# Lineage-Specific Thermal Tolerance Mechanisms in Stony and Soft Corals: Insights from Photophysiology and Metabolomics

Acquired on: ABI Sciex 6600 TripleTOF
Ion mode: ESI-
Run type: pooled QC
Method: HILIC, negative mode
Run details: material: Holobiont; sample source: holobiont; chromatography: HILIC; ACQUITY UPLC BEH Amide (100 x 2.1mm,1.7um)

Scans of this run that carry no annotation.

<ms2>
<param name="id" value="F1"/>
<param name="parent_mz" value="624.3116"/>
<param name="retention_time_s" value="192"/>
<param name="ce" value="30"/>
<moz>141.0146 143.0705 178.9392 237.9800 395.2665 437.2650 466.3245 477.2545 550.3217 564.2903</moz>
<rel_int>8 41 4 8 6 21 52 18 25 100</rel_int>
</ms2>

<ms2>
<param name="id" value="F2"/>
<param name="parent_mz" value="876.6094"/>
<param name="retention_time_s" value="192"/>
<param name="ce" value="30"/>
<moz>395.2506 876.6121</moz>
<rel_int>100 18</rel_int>
</ms2>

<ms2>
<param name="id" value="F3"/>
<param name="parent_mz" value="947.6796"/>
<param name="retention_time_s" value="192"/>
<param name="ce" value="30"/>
<moz>466.3297 947.6832</moz>
<rel_int>100 27</rel_int>
</ms2>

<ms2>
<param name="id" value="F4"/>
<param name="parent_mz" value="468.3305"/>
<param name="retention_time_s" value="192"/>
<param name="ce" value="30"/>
<moz>78.9599 140.0102 214.0455 253.2107 379.2442 406.2714 407.2829 468.3332</moz>
<rel_int>1 2 1 2 1 1 2 100</rel_int>
</ms2>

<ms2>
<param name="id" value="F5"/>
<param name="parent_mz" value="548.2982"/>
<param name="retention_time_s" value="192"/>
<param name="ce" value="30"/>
<moz>466.3284 468.3201 468.3564 512.3395</moz>
<rel_int>100 7 5 6</rel_int>
</ms2>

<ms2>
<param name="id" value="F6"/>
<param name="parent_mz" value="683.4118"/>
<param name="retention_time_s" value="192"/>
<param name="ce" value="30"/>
<moz>201.0231 202.0247 466.3210 549.3226</moz>
<rel_int>100 46 5 16</rel_int>
</ms2>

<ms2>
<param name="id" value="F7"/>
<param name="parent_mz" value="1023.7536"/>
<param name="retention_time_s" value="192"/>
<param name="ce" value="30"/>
<moz>395.2501 466.3153 466.3428 467.3278 468.3303 540.3549 540.3799 541.3665 542.3691 876.5999 921.4982 949.6748 1023.7446</moz>
<rel_int>18 20 5 29 24 45 18 100 86 52 11 13 16</rel_int>
</ms2>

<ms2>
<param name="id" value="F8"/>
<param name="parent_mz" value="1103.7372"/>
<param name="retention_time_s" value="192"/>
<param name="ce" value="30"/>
<moz>141.0143 475.7613 503.2694 540.3643 542.3636 548.3108 622.3049 622.3678 865.5086 876.5915 898.5839 984.6243 984.6599 1043.5045 1043.6576 1043.6847 1043.7156</moz>
<rel_int>20 11 21 83 12 51 50 100 15 15 10 31 5 22 43 86 11</rel_int>
</ms2>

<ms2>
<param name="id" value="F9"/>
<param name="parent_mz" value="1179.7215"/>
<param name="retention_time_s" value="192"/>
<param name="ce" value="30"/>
<moz>217.0000 698.3445 1016.5839 1119.7064 1179.7158</moz>
<rel_int>100 22 16 22 40</rel_int>
</ms2>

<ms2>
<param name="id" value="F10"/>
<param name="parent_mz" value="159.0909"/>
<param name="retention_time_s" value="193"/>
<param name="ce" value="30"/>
<moz>59.0148 69.0387 75.0115 99.9296 123.9043 159.0897</moz>
<rel_int>100 18 18 21 94 62</rel_int>
</ms2>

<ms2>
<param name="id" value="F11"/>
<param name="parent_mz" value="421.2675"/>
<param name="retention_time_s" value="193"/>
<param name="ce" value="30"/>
<moz>59.0142 377.2461 421.2669</moz>
<rel_int>25 100 63</rel_int>
</ms2>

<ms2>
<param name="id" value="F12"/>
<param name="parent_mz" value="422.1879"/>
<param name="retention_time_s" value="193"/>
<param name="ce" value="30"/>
<moz>59.0142 61.9883 143.0700 164.0682 173.0927 224.9897 270.1422 272.1579 288.1585 330.1818 342.1650 342.1896 360.1929 377.2411 422.1856</moz>
<rel_int>15 8 12 13 6 29 36 8 100 54 45 9 19 29 15</rel_int>
</ms2>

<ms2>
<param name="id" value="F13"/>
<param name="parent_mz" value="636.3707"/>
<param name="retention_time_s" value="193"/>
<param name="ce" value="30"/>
<moz>59.0134 153.0872 259.1677 325.2145 343.2187 343.2345 466.3183 466.3383 562.3209 562.3440 562.3665</moz>
<rel_int>5 12 18 44 45 9 87 37 87 100 17</rel_int>
</ms2>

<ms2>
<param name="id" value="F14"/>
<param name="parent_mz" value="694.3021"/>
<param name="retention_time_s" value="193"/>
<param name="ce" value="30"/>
<moz>61.9888 587.2660 634.2242 694.3069</moz>
<rel_int>100 25 52 41</rel_int>
</ms2>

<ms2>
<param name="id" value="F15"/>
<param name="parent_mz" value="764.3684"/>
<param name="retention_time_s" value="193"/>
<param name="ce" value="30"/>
<moz>201.0189 283.0237 548.3196 690.3213 690.3535 704.2645</moz>
<rel_int>6 11 6 100 37 13</rel_int>
</ms2>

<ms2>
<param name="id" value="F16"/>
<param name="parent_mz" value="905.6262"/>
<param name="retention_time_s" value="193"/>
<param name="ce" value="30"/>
<moz>438.2953 466.3272 466.3526</moz>
<rel_int>100 91 18</rel_int>
</ms2>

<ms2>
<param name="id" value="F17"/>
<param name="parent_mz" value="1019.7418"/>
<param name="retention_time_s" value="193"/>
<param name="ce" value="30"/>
<moz>464.3211 466.3111 538.3361 540.3579 540.3783</moz>
<rel_int>36 48 91 100 9</rel_int>
</ms2>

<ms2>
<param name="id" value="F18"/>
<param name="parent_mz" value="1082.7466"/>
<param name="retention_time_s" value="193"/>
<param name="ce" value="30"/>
<moz>1022.5026 1082.7520</moz>
<rel_int>6 100</rel_int>
</ms2>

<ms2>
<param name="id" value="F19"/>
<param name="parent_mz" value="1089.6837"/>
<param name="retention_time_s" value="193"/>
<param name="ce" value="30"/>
<moz>466.3366 548.3166 608.3320 910.5569 969.6258 969.6656 1029.6221 1029.6862 1082.7562</moz>
<rel_int>11 88 22 45 65 16 17 100 38</rel_int>
</ms2>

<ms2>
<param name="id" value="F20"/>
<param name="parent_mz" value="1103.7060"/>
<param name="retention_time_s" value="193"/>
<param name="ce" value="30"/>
<moz>141.0138 540.3655 548.2950 622.2910 622.3757 924.6019 1043.6982</moz>
<rel_int>16 52 31 100 33 68 72</rel_int>
</ms2>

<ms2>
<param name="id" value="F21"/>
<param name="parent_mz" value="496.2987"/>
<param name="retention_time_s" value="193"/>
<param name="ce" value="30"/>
<moz>61.9891 78.9558 130.0859 140.0094 196.0367 214.0340 214.0525 228.1070 281.2491 433.2025 433.2398 438.2746 438.2909 438.3069 452.3073</moz>
<rel_int>62 10 4 57 8 16 71 34 100 39 70 8 27 16 48</rel_int>
</ms2>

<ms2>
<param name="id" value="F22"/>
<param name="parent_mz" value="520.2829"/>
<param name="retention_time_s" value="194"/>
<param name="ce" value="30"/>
<moz>222.0021 438.2986 457.2646 484.3071 484.3403 520.2806</moz>
<rel_int>13 100 10 60 8 83</rel_int>
</ms2>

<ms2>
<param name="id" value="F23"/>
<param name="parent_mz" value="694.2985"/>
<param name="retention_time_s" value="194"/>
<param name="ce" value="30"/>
<moz>61.9878 536.2634 587.2799</moz>
<rel_int>100 13 67</rel_int>
</ms2>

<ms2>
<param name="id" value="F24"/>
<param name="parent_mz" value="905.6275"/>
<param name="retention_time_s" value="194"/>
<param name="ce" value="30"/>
<moz>438.2942 438.3171 466.3239</moz>
<rel_int>62 30 100</rel_int>
</ms2>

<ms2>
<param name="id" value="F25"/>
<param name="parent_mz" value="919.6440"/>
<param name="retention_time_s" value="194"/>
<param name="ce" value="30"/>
<moz>438.2958 452.2874 466.3303 919.6508</moz>
<rel_int>100 11 10 29</rel_int>
</ms2>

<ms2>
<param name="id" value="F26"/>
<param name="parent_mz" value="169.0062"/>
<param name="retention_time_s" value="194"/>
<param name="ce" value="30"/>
<moz>96.9598</moz>
<rel_int>100</rel_int>
</ms2>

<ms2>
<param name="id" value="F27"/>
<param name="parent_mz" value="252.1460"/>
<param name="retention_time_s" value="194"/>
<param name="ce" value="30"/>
<moz>59.0128 61.9878 138.1028 210.1241</moz>
<rel_int>37 75 37 100</rel_int>
</ms2>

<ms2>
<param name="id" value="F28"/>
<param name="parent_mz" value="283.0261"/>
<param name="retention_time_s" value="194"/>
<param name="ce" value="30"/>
<moz>59.0145 157.0315 201.0223</moz>
<rel_int>100 34 77</rel_int>
</ms2>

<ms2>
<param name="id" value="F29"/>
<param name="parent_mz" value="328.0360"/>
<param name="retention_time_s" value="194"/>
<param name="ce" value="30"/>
<moz>59.0131 61.9897 116.0750 168.0638 242.1909</moz>
<rel_int>25 13 26 52 100</rel_int>
</ms2>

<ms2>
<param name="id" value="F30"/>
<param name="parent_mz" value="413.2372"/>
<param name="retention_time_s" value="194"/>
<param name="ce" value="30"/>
<moz>61.9856 116.0641 129.0636 130.0811 130.0915 229.1609 256.1952 413.2325</moz>
<rel_int>3 32 19 4 7 15 21 100</rel_int>
</ms2>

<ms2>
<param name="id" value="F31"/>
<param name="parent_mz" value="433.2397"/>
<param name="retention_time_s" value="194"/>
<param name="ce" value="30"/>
<moz>59.0131 116.0713 146.0556 228.0999 233.1601 433.2407</moz>
<rel_int>11 12 13 17 11 100</rel_int>
</ms2>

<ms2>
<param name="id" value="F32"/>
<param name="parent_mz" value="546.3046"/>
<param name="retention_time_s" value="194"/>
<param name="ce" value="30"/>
<moz>464.3122</moz>
<rel_int>100</rel_int>
</ms2>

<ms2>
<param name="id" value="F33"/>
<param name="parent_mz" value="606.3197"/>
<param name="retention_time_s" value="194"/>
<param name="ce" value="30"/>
<moz>546.3027</moz>
<rel_int>100</rel_int>
</ms2>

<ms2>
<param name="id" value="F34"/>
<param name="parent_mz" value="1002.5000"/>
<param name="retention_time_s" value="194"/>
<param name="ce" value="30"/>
<moz>61.9885 546.2977 883.5379 942.5763 1002.5039</moz>
<rel_int>2 2 1 2 100</rel_int>
</ms2>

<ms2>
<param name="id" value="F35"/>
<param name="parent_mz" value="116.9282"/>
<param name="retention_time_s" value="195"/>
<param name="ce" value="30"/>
<moz>99.9278</moz>
<rel_int>100</rel_int>
</ms2>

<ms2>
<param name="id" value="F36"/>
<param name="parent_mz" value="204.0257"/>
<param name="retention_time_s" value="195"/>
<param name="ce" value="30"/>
<moz>44.0158 45.9941 59.0151 60.0188 61.9886</moz>
<rel_int>18 5 100 41 32</rel_int>
</ms2>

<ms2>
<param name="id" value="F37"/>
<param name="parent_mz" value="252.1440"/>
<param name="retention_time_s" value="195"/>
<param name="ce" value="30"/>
<moz>59.0128 61.9881 61.9966 138.1040 197.9534 210.1193</moz>
<rel_int>5 33 11 100 7 75</rel_int>
</ms2>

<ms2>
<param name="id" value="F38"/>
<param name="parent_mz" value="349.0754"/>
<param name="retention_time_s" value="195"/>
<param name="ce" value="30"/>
<moz>102.0299 113.9959 142.0487 153.0663 174.0163 204.0931 248.9781 289.0561</moz>
<rel_int>17 21 14 6 100 16 29 61</rel_int>
</ms2>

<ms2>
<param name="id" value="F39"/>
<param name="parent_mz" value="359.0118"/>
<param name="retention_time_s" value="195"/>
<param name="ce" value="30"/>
<moz>59.0140 173.0145 201.0229 216.9987</moz>
<rel_int>41 22 36 100</rel_int>
</ms2>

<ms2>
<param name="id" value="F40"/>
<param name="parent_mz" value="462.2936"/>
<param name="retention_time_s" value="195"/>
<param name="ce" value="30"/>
<moz>61.9875 78.9576 140.0073 212.0761 265.2548 273.0951 277.1124 399.2653 401.2635 401.9648 418.2244 462.2973</moz>
<rel_int>8 7 6 12 7 3 3 12 15 9 7 100</rel_int>
</ms2>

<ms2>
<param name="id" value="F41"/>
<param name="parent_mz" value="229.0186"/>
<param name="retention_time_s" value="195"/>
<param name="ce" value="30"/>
<moz>44.9984 150.8892</moz>
<rel_int>55 100</rel_int>
</ms2>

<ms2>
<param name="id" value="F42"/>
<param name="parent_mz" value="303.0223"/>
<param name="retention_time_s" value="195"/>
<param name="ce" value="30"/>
<moz>44.9998 59.0123 59.0176 61.9897 159.0140 161.0097</moz>
<rel_int>17 100 55 20 98 66</rel_int>
</ms2>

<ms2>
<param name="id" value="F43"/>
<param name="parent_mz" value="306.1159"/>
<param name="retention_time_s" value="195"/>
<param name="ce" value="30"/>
<moz>61.9874 96.0444 109.0266 138.0491 152.0359 155.0676</moz>
<rel_int>42 8 93 38 100 50</rel_int>
</ms2>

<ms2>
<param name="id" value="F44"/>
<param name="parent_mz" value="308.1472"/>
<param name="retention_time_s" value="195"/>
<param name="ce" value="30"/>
<moz>43.0212 57.0351 81.0739 121.0595 137.0932</moz>
<rel_int>21 8 19 12 100</rel_int>
</ms2>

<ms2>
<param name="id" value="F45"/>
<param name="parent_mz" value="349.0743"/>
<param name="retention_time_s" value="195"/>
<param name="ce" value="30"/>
<moz>113.9962 174.0152 201.0444 248.9773 349.0777</moz>
<rel_int>24 100 17 45 39</rel_int>
</ms2>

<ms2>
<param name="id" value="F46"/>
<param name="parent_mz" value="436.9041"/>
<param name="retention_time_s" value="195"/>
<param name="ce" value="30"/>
<moz>59.0147 61.9889 196.0389 239.2330 392.9333 400.9109</moz>
<rel_int>89 13 70 51 66 100</rel_int>
</ms2>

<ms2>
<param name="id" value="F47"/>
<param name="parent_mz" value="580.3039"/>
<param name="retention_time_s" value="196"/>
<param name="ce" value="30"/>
<moz>520.2853</moz>
<rel_int>100</rel_int>
</ms2>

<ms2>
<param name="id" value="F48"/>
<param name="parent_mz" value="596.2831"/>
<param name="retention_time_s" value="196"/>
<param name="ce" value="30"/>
<moz>237.9752 536.2604</moz>
<rel_int>6 100</rel_int>
</ms2>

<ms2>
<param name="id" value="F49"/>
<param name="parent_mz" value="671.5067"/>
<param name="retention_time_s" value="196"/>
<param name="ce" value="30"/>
<moz>124.0257 536.2520 536.2711 627.3550 671.5098</moz>
<rel_int>2 4 9 5 100</rel_int>
</ms2>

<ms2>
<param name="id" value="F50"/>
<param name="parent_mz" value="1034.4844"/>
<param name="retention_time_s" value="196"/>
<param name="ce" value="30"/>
<moz>61.9867 671.4849 671.5112 895.4337 1034.4843</moz>
<rel_int>1 4 12 7 100</rel_int>
</ms2>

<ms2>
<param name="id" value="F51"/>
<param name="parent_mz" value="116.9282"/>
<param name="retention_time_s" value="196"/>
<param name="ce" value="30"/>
<moz>99.9257</moz>
<rel_int>100</rel_int>
</ms2>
